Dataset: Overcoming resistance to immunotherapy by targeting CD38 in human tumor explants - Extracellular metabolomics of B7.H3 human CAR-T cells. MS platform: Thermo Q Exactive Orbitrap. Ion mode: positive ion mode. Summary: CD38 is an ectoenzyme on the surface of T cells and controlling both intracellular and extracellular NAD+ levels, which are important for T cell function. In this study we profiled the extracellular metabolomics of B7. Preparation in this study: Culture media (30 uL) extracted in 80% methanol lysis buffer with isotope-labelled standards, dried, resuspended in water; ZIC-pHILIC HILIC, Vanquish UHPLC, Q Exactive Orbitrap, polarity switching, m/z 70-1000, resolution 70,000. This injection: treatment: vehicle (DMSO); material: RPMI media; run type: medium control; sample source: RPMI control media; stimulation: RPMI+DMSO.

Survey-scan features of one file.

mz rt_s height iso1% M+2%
200.103 5 3.8e5 - -
85.076 9 1.7e6 - -
137.082 14 2.1e6 - -
123.067 14 6.5e5 - -
176.093 14 4.1e5 - -
154.098 21 3.2e6 - -
151.098 21 3.1e6 - -
110.071 21 2.9e6 - -
155.093 21 2.8e6 - -
117.066 21 2.6e6 - -
115.087 21 2.5e6 - -
102.066 21 2.5e6 - -
170.093 21 2.3e6 - -
169.109 21 2.3e6 - -
114.066 21 2.3e6 - -
116.082 21 2.2e6 - -
179.093 21 2.2e6 - -
130.098 21 2.2e6 - -
113.071 21 2.1e6 - -
144.113 21 2.1e6 - -
167.093 21 2.0e6 - -
139.098 21 2.0e6 - -
126.103 21 2.0e6 - -
85.076 21 1.9e6 - -
193.109 21 1.9e6 - -
136.087 21 1.9e6 - -
141.077 21 1.9e6 - -
152.082 21 1.8e6 - -
131.082 21 1.8e6 - -
127.087 21 1.7e6 - -
145.097 21 1.7e6 - -
99.055 21 1.7e6 - -
181.109 21 1.7e6 - -
168.113 21 1.7e6 - -
142.098 21 1.6e6 - -
138.066 21 1.5e6 - -
197.104 21 1.5e6 - -
163.098 21 1.5e6 - -
103.087 21 1.5e6 - -
89.071 21 1.4e6 - -
